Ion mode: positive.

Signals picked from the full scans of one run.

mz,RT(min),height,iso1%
126.969,12.05,7.4e0,-
397.323,12.05,7.1e0,-
110.524,12.05,6.1e0,-
111.520,12.06,3.8e1,-
424.361,12.06,3.2e1,-
291.259,12.06,2.0e1,-
254.911,12.06,4.1e0,-
153.982,12.07,1.1e1,-
137.966,12.07,9.3e0,-
102.031,12.07,7.1e0,-
597.296,12.07,7.1e0,-
485.385,12.08,1.4e1,-
182.973,12.09,3.3e1,-
159.973,12.10,1.1e1,-
115.966,12.11,2.9e1,-
128.954,12.11,2.4e1,-
367.319,12.11,1.2e1,-
459.345,12.12,1.4e1,-
444.331,12.13,7.1e0,-
145.958,12.13,1.7e1,-
117.959,12.13,1.1e1,-
101.010,12.13,8.1e0,-
523.354,12.14,2.1e1,-
350.330,12.14,8.1e0,-
153.953,12.14,8.1e0,-
100.014,12.15,1.4e1,-
533.394,12.15,1.0e1,-
484.386,12.16,3.8e1,-
528.418,12.16,2.2e1,-
166.982,12.16,7.1e0,-
101.080,12.16,5.2e0,-
101.006,12.17,1.0e1,-
169.975,12.17,7.8e0,-
380.334,12.18,3.5e1,-
313.237,12.18,2.1e1,-
243.890,12.18,1.7e1,-
195.999,12.19,9.1e0,-
165.991,12.19,1.6e1,-
396.331,12.20,3.5e1,-
113.018,12.20,2.2e1,-
